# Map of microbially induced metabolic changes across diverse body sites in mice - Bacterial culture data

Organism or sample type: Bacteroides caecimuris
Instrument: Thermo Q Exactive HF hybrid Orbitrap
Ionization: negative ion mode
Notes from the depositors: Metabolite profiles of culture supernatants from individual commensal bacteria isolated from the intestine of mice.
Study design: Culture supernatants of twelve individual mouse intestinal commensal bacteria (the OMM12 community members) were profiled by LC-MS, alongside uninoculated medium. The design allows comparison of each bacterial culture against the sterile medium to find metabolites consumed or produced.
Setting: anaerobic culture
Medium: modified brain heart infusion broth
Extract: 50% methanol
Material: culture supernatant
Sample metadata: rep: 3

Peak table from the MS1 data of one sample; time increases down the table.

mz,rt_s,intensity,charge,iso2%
309.100,286,3.0e4,-,-
187.990,286,3.0e4,-,-
180.052,286,3.0e4,-,-
312.975,286,1.9e4,-,-
359.144,286,1.5e4,-,-
437.166,286,1.3e4,-,-
297.030,286,1.3e4,-,-
422.170,287,4.3e4,-,-
295.946,287,2.6e4,-,-
85.012,287,2.5e4,-,-
411.223,287,2.2e4,-,-
146.923,287,2.0e4,-,-
435.153,287,1.3e4,-,-
425.239,287,8.3e4,-,-
128.062,287,4.8e4,-,-
344.108,287,4.5e4,-,-
190.071,287,3.4e4,-,-
165.990,287,2.4e4,-,-
333.998,287,2.2e4,-,-
231.944,287,1.6e4,-,-
229.959,288,3.3e4,-,-
185.948,288,2.0e4,-,-
231.955,288,1.4e4,-,-
212.001,288,1.4e4,-,-
185.993,289,9.0e4,-,-
185.056,289,6.5e4,-,-
256.118,289,6.2e4,1,-
292.869,289,5.6e4,-,-
358.142,289,3.3e4,-,-
242.051,289,2.9e4,-,-
243.134,289,2.2e4,-,-
214.015,289,1.8e4,-,-
373.123,289,1.7e4,-,-
244.949,289,1.5e4,-,-
110.975,289,1.2e5,-,-
273.964,289,8.2e4,1,-
338.170,289,7.2e4,1,-
388.186,289,5.8e4,-,-
271.985,289,1.9e4,-,-
426.242,289,1.8e4,-,-
240.048,290,8.7e4,1,-
441.197,290,3.5e4,-,-
290.954,290,2.5e4,-,-
248.921,290,2.3e4,-,-
264.071,290,2.2e4,-,-
144.991,290,1.9e4,-,-
311.882,290,1.7e4,-,-
451.181,290,1.5e4,-,-
248.843,290,1.3e4,-,-
128.008,291,1.0e5,-,-
130.014,291,4.5e4,-,-
376.154,291,1.4e4,-,-
146.965,291,1.2e5,-,-
347.093,291,7.7e4,-,-
129.975,291,2.5e4,-,-
309.042,291,1.6e4,-,-
161.913,291,1.6e4,-,-
226.823,291,1.5e4,-,-
128.931,291,1.4e4,-,-
308.076,291,1.4e4,-,-
427.196,291,1.3e4,-,-
163.928,291,1.3e4,-,-
293.113,291,1.3e4,-,-
244.849,292,4.4e4,-,-
224.826,292,4.2e4,-,-
101.980,292,3.8e4,-,-
207.918,292,2.7e4,-,-
61.979,292,2.6e4,-,-
174.001,292,2.4e4,-,-
375.150,293,9.3e4,-,-
201.801,293,7.4e4,-,-
222.829,293,5.5e4,-,-
387.139,293,4.5e4,1,-
246.846,293,4.5e4,-,-
185.949,293,3.3e4,-,-
184.072,293,2.6e4,-,-
61.997,293,2.5e4,-,-
119.946,293,1.6e4,-,-
264.009,293,1.6e4,-,-
261.054,293,1.5e4,-,-
273.108,293,1.4e4,-,-
218.816,293,7.9e4,-,-
220.813,293,6.8e4,-,-
89.040,293,2.6e4,-,-
415.279,293,2.3e4,-,-
222.810,293,1.8e4,-,-
332.112,293,1.7e4,-,-
193.815,294,3.9e4,-,-
187.071,294,2.2e4,-,-
366.090,294,1.4e4,-,-
160.007,295,2.2e4,-,-
283.053,295,2.5e4,-,-
249.807,295,2.5e4,-,-
197.056,295,2.4e4,-,-
300.082,295,1.8e4,-,-
97.931,295,1.6e4,-,-
116.035,296,6.4e4,-,-
115.040,296,5.8e4,-,-
374.129,296,1.9e4,-,-
328.150,296,1.7e4,-,-
285.144,296,1.6e4,-,-
127.051,296,1.6e4,-,-
322.935,296,1.3e4,-,-
305.069,297,7.9e4,1,-
404.181,297,5.2e4,1,-
128.062,297,3.6e4,-,-
600.247,297,2.7e4,-,-
89.009,297,2.4e4,-,-
362.874,297,2.1e4,-,-
125.046,297,2.1e4,-,-
413.181,297,2.1e4,-,-
271.129,297,7.0e4,1,-
157.870,297,3.1e4,-,-
508.275,297,3.1e4,1,-
340.150,297,2.0e4,-,-
317.134,297,1.3e4,-,-
431.150,297,1.3e4,-,-
175.957,297,1.3e4,-,-
142.050,298,4.4e4,-,-
297.069,298,2.1e4,-,-
116.035,299,8.1e4,-,-
406.142,299,4.7e4,1,-
74.024,299,4.6e4,-,-
345.129,299,2.4e4,-,-
104.035,299,1.6e4,-,-
231.022,299,1.3e4,-,-
244.062,299,1.3e4,-,-
335.059,300,7.4e4,1,-
396.114,300,6.8e4,1,-
352.088,300,5.6e4,1,-
214.032,300,5.6e4,-,-
303.049,300,4.9e4,-,-
98.024,300,3.2e4,-,-
245.969,300,2.6e4,-,-
330.068,300,2.5e4,-,-
414.125,300,2.4e4,-,-
135.031,300,2.3e4,-,-
357.104,300,2.3e4,-,-
413.002,300,2.0e4,-,-
272.906,300,2.0e4,-,-
268.069,300,1.9e4,-,-
181.071,300,1.6e4,-,-
300.988,300,1.6e4,-,-
305.046,300,1.4e4,-,-
535.152,300,1.3e4,-,-
258.058,300,1.3e4,-,-
241.082,300,9.1e4,1,-
348.131,300,4.3e4,1,29
270.909,300,2.9e4,-,-
397.171,300,2.3e4,-,-
159.869,300,1.6e4,-,-
373.123,301,6.5e4,-,-
319.095,301,4.7e4,-,-
246.061,301,4.0e4,-,-
456.179,301,3.1e4,1,-
185.949,301,3.0e4,-,-
275.087,301,1.6e4,-,-
427.197,301,1.5e4,-,-
223.071,302,7.2e4,-,-
132.030,302,5.1e4,-,-
180.066,302,4.5e4,-,-
242.102,302,1.8e4,-,-
226.082,302,1.5e4,-,-
168.066,302,1.5e4,-,-
255.821,303,7.4e4,-,-
257.818,303,6.7e4,-,-
259.815,303,2.2e4,-,-
411.223,303,1.9e4,-,-
419.155,303,1.4e4,-,-
336.119,303,8.6e4,1,-
326.090,303,2.0e4,-,-
334.116,304,2.6e4,1,35
375.129,304,1.9e4,-,-
361.135,304,1.5e4,-,-
188.948,305,9.2e4,-,-
346.139,305,5.0e4,1,-
220.027,305,4.3e4,-,-
159.869,305,3.8e4,-,-
185.949,305,3.1e4,-,-
381.084,305,2.4e4,-,-
181.071,305,2.2e4,-,-
230.066,305,1.7e4,-,-
230.012,305,1.4e4,-,-
383.155,305,1.4e4,-,-
170.056,306,1.3e5,1,-
187.024,306,7.5e4,-,-
249.807,306,3.8e4,-,-
201.039,306,1.5e4,-,-
184.072,306,1.2e5,1,-
228.098,306,9.7e4,1,-
174.040,306,4.0e4,-,-
455.213,306,2.9e4,-,-
209.066,306,2.6e4,-,-
397.207,306,2.3e4,-,-
375.139,306,1.4e4,-,-
103.040,306,1.3e4,-,-
495.262,307,2.8e4,-,-
167.836,307,2.5e4,-,-
128.008,307,1.5e4,-,-
218.066,309,5.1e4,-,-
